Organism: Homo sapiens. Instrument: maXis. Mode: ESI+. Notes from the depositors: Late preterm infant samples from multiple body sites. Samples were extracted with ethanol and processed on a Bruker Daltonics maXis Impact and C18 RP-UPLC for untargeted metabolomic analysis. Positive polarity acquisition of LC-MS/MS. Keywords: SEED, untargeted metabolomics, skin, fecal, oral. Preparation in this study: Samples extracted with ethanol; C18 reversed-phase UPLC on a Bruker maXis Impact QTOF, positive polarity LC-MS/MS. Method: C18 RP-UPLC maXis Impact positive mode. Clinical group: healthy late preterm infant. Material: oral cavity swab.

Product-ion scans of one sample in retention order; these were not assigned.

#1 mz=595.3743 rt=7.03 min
89.062 (6), 121.067 (5), 133.089 (8), 177.116 (4), 247.211 (6), 291.239 (3), 592.361 (18), 592.863 (10), 593.365 (5), 595.371 (100)

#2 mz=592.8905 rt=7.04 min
89.062 (67), 121.067 (48), 133.089 (100), 144.081 (26), 166.094 (26), 177.117 (48), 247.211 (79), 291.239 (40), 407.213 (28), 451.240 (33)

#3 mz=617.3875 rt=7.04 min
89.062 (5), 121.068 (5), 133.089 (9), 177.116 (4), 247.211 (6), 540.017 (9), 614.376 (16), 614.878 (9), 615.377 (6), 617.385 (100)

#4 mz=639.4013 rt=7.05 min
89.062 (6), 121.068 (5), 133.089 (10), 177.116 (5), 247.212 (6), 291.239 (4), 636.391 (13), 636.891 (9), 637.391 (5), 639.399 (100)

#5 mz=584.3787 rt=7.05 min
89.062 (71), 121.068 (53), 133.089 (100), 177.116 (56), 247.211 (74), 291.238 (45), 407.213 (41), 451.240 (51), 559.323 (33), 581.347 (29)

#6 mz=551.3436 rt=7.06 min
89.063 (6), 121.067 (5), 133.089 (7), 177.116 (4), 247.210 (6), 407.216 (3), 548.334 (15), 548.835 (12), 549.337 (6), 551.343 (100)

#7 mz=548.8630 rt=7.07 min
89.062 (83), 121.068 (72), 133.089 (100), 144.081 (36), 149.064 (43), 163.078 (35), 177.117 (60), 247.211 (74), 407.211 (38), 451.239 (43)

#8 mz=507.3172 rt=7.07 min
89.062 (5), 121.068 (8), 133.089 (9), 177.116 (4), 247.211 (6), 451.239 (4), 504.307 (20), 504.808 (20), 505.308 (11), 507.315 (100)

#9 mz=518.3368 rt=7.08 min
89.063 (79), 121.067 (100), 133.089 (90), 147.084 (45), 177.115 (53), 247.211 (98), 291.235 (48), 407.214 (67), 451.241 (80), 495.270 (34)

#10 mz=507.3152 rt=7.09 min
89.062 (8), 121.067 (13), 133.089 (12), 149.063 (8), 177.116 (6), 247.210 (8), 504.306 (23), 504.808 (17), 505.309 (10), 507.317 (100)

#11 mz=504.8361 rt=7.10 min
89.063 (66), 121.068 (96), 133.089 (86), 147.082 (39), 149.062 (100), 177.115 (44), 247.212 (41), 291.239 (35), 407.214 (44), 451.236 (31)

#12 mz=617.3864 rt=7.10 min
133.089 (9), 247.210 (7), 319.231 (19), 476.002 (7), 478.000 (10), 540.017 (31), 558.027 (10), 614.374 (14), 614.876 (8), 617.384 (100)

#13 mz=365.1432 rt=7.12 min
105.035 (5), 215.037 (6), 365.145 (100)

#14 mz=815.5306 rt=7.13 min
89.063 (2), 133.089 (4), 166.095 (1), 177.115 (1), 184.077 (18), 247.210 (1), 261.226 (1), 812.580 (1), 813.526 (1), 815.532 (100)

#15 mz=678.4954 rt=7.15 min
89.063 (53), 121.068 (22), 133.089 (100), 177.116 (44), 247.211 (65), 291.239 (90), 337.113 (36), 365.145 (64), 661.469 (29), 678.493 (37)

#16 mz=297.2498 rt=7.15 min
81.074 (15), 83.089 (12), 93.074 (18), 95.089 (16), 109.106 (12), 121.104 (14), 135.119 (15), 153.132 (32), 158.195 (100), 186.227 (65)

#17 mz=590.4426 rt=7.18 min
89.063 (60), 121.069 (39), 133.090 (100), 147.085 (25), 165.096 (45), 177.118 (47), 209.122 (19), 247.213 (99), 291.240 (96), 573.415 (22)

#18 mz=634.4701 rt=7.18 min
89.064 (63), 121.069 (43), 133.090 (99), 147.084 (18), 165.097 (41), 177.118 (53), 247.212 (74), 291.241 (100), 292.241 (21), 337.116 (40)

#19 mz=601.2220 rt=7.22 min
133.090 (3), 163.080 (1), 233.085 (20), 234.088 (2), 261.117 (1), 381.105 (24), 382.110 (5), 479.181 (10), 480.184 (3), 601.222 (100)

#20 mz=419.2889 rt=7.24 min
89.062 (4), 123.012 (6), 133.090 (3), 141.022 (5), 151.006 (4), 169.018 (11), 187.029 (4), 197.015 (3), 415.193 (11), 419.288 (100)

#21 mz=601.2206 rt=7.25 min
133.090 (2), 233.085 (20), 234.087 (3), 261.115 (1), 365.147 (1), 381.105 (23), 382.107 (5), 479.181 (16), 480.185 (4), 601.221 (100)

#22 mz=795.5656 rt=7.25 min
89.063 (1), 133.089 (1), 177.117 (1), 792.613 (1), 793.549 (1), 795.566 (100)

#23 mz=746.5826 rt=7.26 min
85.104 (10), 89.063 (44), 113.135 (11), 117.094 (9), 133.090 (100), 177.117 (60), 221.145 (17), 315.299 (9), 729.557 (26), 746.583 (57)

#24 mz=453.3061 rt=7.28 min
89.062 (18), 133.090 (12), 177.116 (6), 251.086 (5), 277.108 (5), 321.127 (3), 450.298 (49), 450.797 (26), 451.305 (7), 453.306 (100)

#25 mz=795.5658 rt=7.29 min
133.090 (1), 792.617 (1), 793.546 (1), 795.566 (100)

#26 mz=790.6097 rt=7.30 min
85.104 (12), 89.062 (48), 113.136 (10), 127.152 (10), 133.090 (100), 177.117 (50), 221.144 (15), 227.243 (11), 773.579 (21), 790.610 (61)

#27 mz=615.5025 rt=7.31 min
85.104 (15), 89.062 (45), 133.089 (100), 177.117 (49), 221.143 (15), 315.299 (9), 415.263 (15), 597.473 (26), 598.476 (8), 615.507 (8)

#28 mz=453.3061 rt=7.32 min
89.064 (12), 133.089 (12), 177.118 (5), 251.063 (5), 277.102 (5), 428.284 (6), 450.297 (47), 450.799 (31), 451.299 (11), 453.307 (100)

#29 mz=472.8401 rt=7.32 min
85.104 (39), 89.062 (88), 133.090 (100), 144.081 (31), 177.116 (40), 223.064 (41), 251.084 (29), 415.194 (33), 431.167 (32), 449.180 (72)

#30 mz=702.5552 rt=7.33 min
85.104 (14), 89.063 (55), 127.152 (9), 133.090 (100), 177.117 (55), 221.144 (16), 503.320 (11), 685.529 (28), 686.531 (10), 702.556 (39)

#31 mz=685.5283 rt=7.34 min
85.105 (13), 89.062 (49), 117.095 (8), 127.152 (7), 133.090 (100), 177.116 (36), 183.216 (9), 221.145 (11), 682.435 (6), 683.444 (11)

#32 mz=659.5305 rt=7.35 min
85.105 (11), 89.063 (46), 133.090 (100), 177.117 (55), 221.144 (12), 315.298 (10), 459.293 (9), 641.503 (30), 642.507 (9), 659.533 (12)

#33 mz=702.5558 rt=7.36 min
85.104 (11), 89.063 (48), 133.090 (100), 177.117 (53), 183.216 (17), 221.145 (13), 315.299 (10), 685.530 (24), 686.535 (10), 702.557 (40)

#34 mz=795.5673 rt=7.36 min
133.089 (1), 795.567 (100)

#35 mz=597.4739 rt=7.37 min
71.090 (7), 85.105 (11), 89.063 (73), 111.120 (8), 113.136 (6), 117.094 (6), 133.090 (100), 177.117 (44), 183.216 (8), 595.399 (8)

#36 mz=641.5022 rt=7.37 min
71.089 (8), 85.105 (11), 89.063 (65), 113.135 (7), 127.153 (11), 133.090 (100), 134.092 (11), 177.117 (45), 183.214 (7), 607.367 (9)

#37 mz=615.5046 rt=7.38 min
85.105 (11), 89.063 (47), 133.090 (100), 177.117 (45), 183.216 (13), 221.144 (9), 415.265 (17), 597.475 (28), 598.477 (9), 615.501 (7)

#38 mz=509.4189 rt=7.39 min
71.088 (11), 85.104 (18), 89.063 (100), 113.136 (8), 133.090 (86), 134.095 (8), 177.117 (32), 239.158 (7), 327.211 (9), 507.341 (10)

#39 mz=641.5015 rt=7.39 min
71.089 (8), 85.104 (16), 89.063 (74), 127.153 (8), 133.090 (100), 134.093 (9), 177.117 (44), 183.216 (12), 607.368 (10), 639.422 (8)

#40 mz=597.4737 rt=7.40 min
71.090 (9), 85.105 (14), 89.063 (57), 99.120 (8), 117.095 (7), 133.089 (100), 134.092 (7), 177.117 (42), 183.216 (10), 563.341 (8)

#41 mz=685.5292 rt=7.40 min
71.089 (9), 85.104 (11), 89.063 (66), 113.136 (11), 117.094 (11), 133.090 (100), 177.117 (51), 183.216 (19), 221.144 (8), 651.397 (22)

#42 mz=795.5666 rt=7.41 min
89.063 (1), 133.089 (1), 795.567 (100)

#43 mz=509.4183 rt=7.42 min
71.089 (10), 85.105 (23), 87.048 (7), 89.063 (98), 133.089 (100), 134.091 (8), 177.117 (40), 327.213 (8), 475.285 (16), 507.344 (8)

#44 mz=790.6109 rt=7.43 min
89.063 (47), 117.095 (10), 133.090 (100), 177.117 (63), 183.216 (18), 221.145 (12), 271.270 (10), 773.584 (21), 774.592 (11), 790.611 (63)

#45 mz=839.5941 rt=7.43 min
89.063 (1), 133.090 (1), 177.118 (1), 836.646 (1), 839.594 (100)

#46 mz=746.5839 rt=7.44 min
85.104 (12), 89.063 (51), 133.090 (100), 177.117 (52), 183.215 (17), 221.144 (14), 315.298 (11), 729.556 (23), 730.560 (10), 746.584 (53)

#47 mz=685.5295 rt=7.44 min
85.104 (11), 89.063 (66), 113.136 (10), 117.094 (9), 133.090 (100), 134.093 (7), 177.117 (50), 183.216 (17), 221.145 (11), 651.399 (8)

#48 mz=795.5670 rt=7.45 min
133.089 (1), 795.567 (100)

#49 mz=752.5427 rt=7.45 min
751.540 (100), 752.543 (40)

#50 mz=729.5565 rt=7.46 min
85.104 (9), 89.063 (62), 117.094 (8), 133.090 (100), 134.093 (9), 177.117 (48), 183.216 (18), 221.145 (9), 271.272 (7), 695.422 (28)

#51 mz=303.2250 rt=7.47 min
71.016 (26), 89.027 (100), 90.030 (2), 99.011 (5), 117.020 (2), 145.090 (18), 179.005 (3), 205.017 (3), 249.046 (2), 293.076 (3)

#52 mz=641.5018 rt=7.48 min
85.105 (13), 89.063 (61), 133.090 (100), 177.117 (43), 183.215 (13), 221.145 (8), 325.209 (26), 337.113 (22), 340.228 (9), 607.368 (12)

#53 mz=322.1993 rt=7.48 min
89.027 (100), 128.989 (24), 145.090 (31), 147.001 (21), 149.053 (37), 167.064 (36), 190.991 (22), 247.055 (21), 269.145 (28), 277.142 (31)

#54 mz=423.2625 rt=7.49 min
134.988 (10), 152.999 (43), 162.984 (33), 163.987 (1), 180.995 (100), 181.999 (5), 199.006 (15), 237.059 (5), 255.070 (1), 311.135 (1)

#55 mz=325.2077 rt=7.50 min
134.977 (6), 160.997 (6), 179.007 (11), 205.023 (16), 223.032 (5), 249.051 (17), 251.051 (6), 269.145 (12), 293.078 (15), 325.208 (100)

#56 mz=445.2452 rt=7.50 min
179.073 (12), 259.042 (10), 315.106 (13), 333.117 (8), 343.174 (3), 371.170 (3), 389.181 (18), 390.185 (3), 443.347 (100), 445.246 (41)

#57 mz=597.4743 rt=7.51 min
71.089 (10), 85.104 (18), 89.063 (84), 127.151 (9), 133.090 (100), 177.117 (41), 183.216 (17), 384.257 (25), 384.759 (13), 563.341 (11)

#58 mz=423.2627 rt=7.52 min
134.988 (13), 152.999 (49), 154.003 (2), 162.984 (37), 163.987 (2), 180.995 (100), 181.998 (5), 199.006 (15), 237.059 (4), 311.135 (1)

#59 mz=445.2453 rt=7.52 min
179.073 (4), 259.041 (3), 315.106 (4), 333.117 (3), 389.181 (5), 443.347 (100), 445.245 (12)

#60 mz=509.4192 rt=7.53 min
85.105 (30), 89.063 (99), 133.090 (100), 134.094 (8), 177.117 (35), 183.215 (11), 274.189 (9), 296.201 (84), 296.702 (21), 475.285 (18)

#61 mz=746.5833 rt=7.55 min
89.063 (49), 133.090 (100), 177.117 (59), 183.216 (24), 221.144 (12), 271.270 (13), 315.297 (10), 729.556 (22), 730.558 (10), 746.582 (51)

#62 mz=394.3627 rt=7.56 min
71.090 (21), 85.104 (23), 89.063 (100), 133.090 (94), 147.042 (15), 151.101 (22), 177.116 (24), 195.127 (91), 205.019 (18), 249.047 (15)

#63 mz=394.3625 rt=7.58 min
71.089 (15), 85.105 (26), 89.063 (100), 133.090 (92), 151.101 (24), 177.116 (28), 183.215 (7), 195.127 (95), 196.132 (9), 377.338 (14)

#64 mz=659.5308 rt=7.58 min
89.063 (51), 133.090 (100), 177.117 (53), 183.215 (24), 221.144 (13), 271.270 (11), 459.291 (13), 641.500 (25), 642.503 (10), 659.532 (12)

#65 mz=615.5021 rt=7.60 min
85.104 (12), 89.063 (59), 133.089 (100), 177.116 (47), 183.215 (19), 221.143 (9), 271.270 (9), 415.264 (15), 597.472 (22), 598.475 (9)

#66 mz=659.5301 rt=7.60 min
85.104 (11), 89.063 (56), 133.089 (100), 177.117 (46), 183.215 (21), 221.143 (12), 459.293 (15), 641.500 (19), 642.503 (8), 659.531 (8)

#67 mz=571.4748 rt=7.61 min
85.104 (10), 89.063 (61), 133.089 (100), 134.093 (7), 177.116 (51), 183.215 (18), 221.144 (8), 271.269 (10), 371.236 (24), 553.445 (24)

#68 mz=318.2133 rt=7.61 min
163.032 (19), 183.082 (15), 205.097 (15), 207.058 (32), 227.108 (15), 233.075 (18), 251.086 (45), 277.103 (27), 296.200 (15), 318.214 (100)

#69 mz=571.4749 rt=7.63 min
85.104 (12), 89.063 (69), 127.152 (7), 133.089 (100), 134.093 (7), 177.116 (46), 183.215 (18), 221.144 (8), 371.237 (20), 553.444 (19)

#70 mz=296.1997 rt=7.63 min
161.068 (36), 163.032 (28), 183.082 (36), 189.046 (28), 205.095 (35), 207.060 (77), 233.074 (33), 251.086 (62), 277.104 (38), 296.200 (100)

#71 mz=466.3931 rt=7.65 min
71.088 (13), 85.104 (23), 89.063 (100), 133.090 (86), 177.116 (26), 183.215 (9), 239.156 (6), 252.170 (7), 283.181 (9), 431.255 (9)

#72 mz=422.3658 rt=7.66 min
85.104 (29), 89.063 (100), 133.089 (84), 152.999 (18), 162.983 (14), 177.119 (19), 180.995 (46), 195.129 (11), 239.155 (18), 387.227 (11)

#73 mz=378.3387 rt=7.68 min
71.088 (10), 85.104 (18), 89.063 (100), 107.074 (8), 133.090 (63), 134.094 (6), 151.099 (16), 177.116 (10), 179.003 (13), 195.127 (30)

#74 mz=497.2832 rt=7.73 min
113.967 (1), 293.141 (1), 295.157 (1), 367.144 (3), 367.217 (2), 395.212 (4), 423.208 (1), 441.220 (13), 442.224 (3), 497.283 (100)

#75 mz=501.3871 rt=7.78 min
113.967 (1), 261.114 (1), 315.202 (1), 441.328 (1), 499.313 (1), 499.386 (15), 501.387 (100)

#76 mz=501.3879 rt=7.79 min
133.088 (1), 261.116 (1), 499.385 (12), 501.387 (100)

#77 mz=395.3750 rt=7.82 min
95.089 (28), 105.073 (21), 107.088 (22), 133.104 (50), 145.105 (100), 147.120 (43), 159.121 (85), 173.136 (30), 199.153 (22), 395.376 (62)

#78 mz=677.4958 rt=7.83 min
133.090 (1), 177.013 (1), 337.111 (5), 338.116 (1), 365.143 (12), 366.146 (3), 631.403 (1), 675.475 (1), 677.496 (100)

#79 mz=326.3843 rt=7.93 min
85.103 (1), 184.209 (2), 186.225 (23), 187.228 (4), 326.385 (100)

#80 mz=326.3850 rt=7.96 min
105.037 (1), 184.209 (2), 186.225 (19), 187.229 (2), 326.385 (100)

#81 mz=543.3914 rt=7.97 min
89.062 (31), 99.084 (26), 117.094 (100), 133.089 (53), 175.136 (51), 313.205 (31), 337.108 (72), 389.261 (73), 447.305 (71), 505.346 (48)

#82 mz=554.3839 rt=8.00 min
117.096 (5), 177.118 (3), 313.210 (3), 447.295 (3), 551.333 (4), 551.381 (8), 551.870 (4), 552.364 (3), 554.384 (100)

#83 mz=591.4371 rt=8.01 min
81.072 (1), 107.051 (1), 157.104 (1), 393.357 (2), 411.370 (100), 412.373 (31), 413.377 (6), 429.382 (4), 589.440 (26), 591.446 (2)

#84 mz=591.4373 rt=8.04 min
81.073 (1), 157.106 (1), 393.357 (1), 411.370 (100), 412.374 (29), 413.373 (4), 429.384 (4), 430.386 (1), 589.440 (9)

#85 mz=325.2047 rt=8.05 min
135.124 (13), 137.005 (14), 186.224 (66), 197.017 (21), 215.027 (13), 325.206 (100)

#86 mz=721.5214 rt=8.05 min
133.090 (7), 163.079 (4), 184.076 (8), 261.113 (4), 307.274 (4), 411.373 (3), 718.446 (4), 718.521 (3), 719.460 (10), 721.522 (100)

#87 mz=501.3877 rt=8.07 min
261.116 (2), 289.255 (3), 315.188 (2), 499.387 (100), 501.384 (68)

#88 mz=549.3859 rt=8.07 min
115.078 (7), 233.057 (3), 337.112 (15), 338.113 (4), 546.362 (2), 546.416 (9), 546.483 (2), 547.303 (2), 547.373 (11), 549.386 (100)

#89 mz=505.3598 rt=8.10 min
101.061 (4), 215.026 (2), 502.311 (3), 502.390 (21), 503.338 (4), 503.392 (6), 505.361 (100)

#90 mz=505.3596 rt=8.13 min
101.062 (4), 261.111 (3), 501.389 (5), 502.390 (100), 503.393 (34), 505.359 (60)

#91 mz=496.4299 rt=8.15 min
89.063 (27), 133.088 (33), 177.116 (15), 233.083 (35), 261.118 (14), 309.136 (16), 365.201 (100), 366.207 (23), 393.197 (19), 441.223 (34)

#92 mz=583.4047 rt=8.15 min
117.094 (3), 175.145 (1), 233.180 (1), 505.340 (1), 558.031 (2), 580.392 (2), 580.899 (1), 581.306 (1), 581.390 (1), 583.405 (100)

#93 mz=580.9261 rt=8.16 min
115.077 (41), 117.094 (98), 149.062 (36), 175.138 (100), 313.202 (34), 371.244 (38), 429.289 (34), 505.354 (36), 563.388 (52), 578.393 (30)

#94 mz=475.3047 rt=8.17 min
147.119 (4), 251.051 (90), 252.054 (12), 269.062 (2), 307.115 (100), 308.118 (17), 363.179 (90), 364.183 (19), 365.186 (3), 419.243 (8)

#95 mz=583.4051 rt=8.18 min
117.094 (3), 175.137 (3), 371.250 (1), 389.258 (1), 447.303 (1), 505.340 (1), 558.028 (2), 563.385 (1), 580.390 (1), 583.405 (100)

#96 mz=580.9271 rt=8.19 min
117.093 (100), 175.137 (33), 233.180 (37), 291.221 (13), 313.199 (21), 389.264 (36), 447.307 (27), 505.343 (31), 563.388 (32), 577.394 (13)

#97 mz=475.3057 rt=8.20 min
89.027 (3), 147.119 (3), 251.050 (100), 252.056 (11), 307.115 (98), 308.119 (18), 363.179 (85), 364.183 (16), 365.186 (3), 419.242 (9)

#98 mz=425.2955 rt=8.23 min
180.992 (5), 425.296 (100)

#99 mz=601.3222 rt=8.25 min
179.071 (15), 259.039 (15), 315.102 (41), 316.106 (5), 471.184 (9), 499.252 (11), 501.267 (5), 527.248 (16), 545.258 (16), 601.323 (100)

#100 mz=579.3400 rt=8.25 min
162.982 (7), 180.993 (46), 199.003 (8), 219.009 (8), 235.004 (34), 237.056 (8), 244.988 (19), 263.000 (100), 264.003 (9), 319.063 (12)

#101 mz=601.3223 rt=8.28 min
179.071 (13), 259.039 (17), 315.102 (40), 316.105 (6), 471.184 (9), 499.251 (12), 527.247 (16), 545.259 (17), 546.261 (5), 601.322 (100)

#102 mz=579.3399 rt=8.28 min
162.982 (8), 180.993 (48), 199.004 (9), 219.009 (8), 235.004 (34), 237.056 (8), 244.989 (18), 262.999 (100), 264.003 (8), 319.063 (14)

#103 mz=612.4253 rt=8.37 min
117.093 (4), 175.135 (6), 180.995 (5), 315.105 (3), 317.177 (2), 371.250 (2), 389.173 (2), 609.414 (3), 609.919 (2), 612.425 (100)

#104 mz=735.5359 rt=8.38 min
184.077 (16), 337.109 (2), 365.145 (2), 732.462 (5), 732.573 (2), 733.459 (3), 735.535 (100)

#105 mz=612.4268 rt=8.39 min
117.092 (4), 175.136 (2), 180.993 (2), 233.179 (2), 283.268 (2), 417.242 (2), 447.300 (2), 609.341 (6), 610.346 (3), 612.424 (100)

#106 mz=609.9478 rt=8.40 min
117.093 (100), 175.136 (91), 209.062 (83), 233.178 (51), 265.124 (66), 283.267 (41), 389.256 (49), 417.245 (57), 447.300 (45), 563.384 (47)

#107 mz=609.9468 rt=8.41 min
117.093 (100), 175.135 (67), 209.061 (51), 233.178 (47), 265.124 (31), 331.216 (30), 389.256 (46), 447.296 (44), 563.388 (36), 608.387 (32)

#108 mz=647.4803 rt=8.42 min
264.273 (6), 310.165 (1), 337.039 (2), 337.111 (46), 338.115 (4), 609.326 (1), 644.417 (4), 645.372 (2), 645.481 (1), 647.480 (100)

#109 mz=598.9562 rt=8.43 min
89.063 (54), 117.093 (100), 133.088 (77), 175.137 (68), 177.116 (35), 233.177 (35), 371.242 (40), 389.256 (61), 447.303 (62), 505.345 (43)

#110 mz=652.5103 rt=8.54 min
89.062 (2), 133.089 (3), 149.061 (2), 264.272 (5), 309.284 (47), 310.289 (7), 337.110 (100), 338.113 (20), 339.112 (3), 649.445 (5)

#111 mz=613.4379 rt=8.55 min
310.285 (1), 311.287 (1), 317.176 (1), 331.176 (1), 611.261 (1), 611.417 (26), 611.918 (18), 613.438 (100)

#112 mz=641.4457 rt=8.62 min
117.093 (3), 175.135 (2), 186.128 (1), 297.283 (2), 325.203 (5), 337.110 (3), 389.254 (2), 447.298 (2), 505.340 (2), 641.446 (100)

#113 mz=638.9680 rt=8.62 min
117.094 (100), 175.137 (58), 186.129 (41), 233.178 (40), 325.203 (77), 331.217 (36), 337.111 (68), 389.259 (47), 447.299 (63), 505.339 (37)

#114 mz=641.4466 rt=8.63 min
117.093 (4), 175.137 (2), 313.206 (1), 325.204 (2), 337.107 (3), 389.255 (2), 447.303 (2), 505.339 (1), 621.429 (2), 641.447 (100)

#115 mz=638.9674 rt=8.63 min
117.093 (100), 157.107 (35), 175.135 (52), 233.177 (61), 325.204 (75), 337.109 (41), 389.256 (55), 447.303 (49), 505.338 (44), 563.385 (41)

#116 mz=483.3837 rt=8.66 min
481.372 (24), 483.388 (100)

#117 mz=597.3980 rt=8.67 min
87.046 (8), 89.061 (4), 117.095 (4), 125.001 (4), 485.353 (4), 574.395 (7), 574.904 (6), 595.364 (4), 595.412 (7), 597.401 (100)

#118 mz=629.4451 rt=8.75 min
97.066 (15), 115.077 (100), 149.062 (13), 157.124 (12), 173.121 (19), 311.187 (18), 387.246 (16), 445.287 (11), 561.373 (12), 627.451 (19)
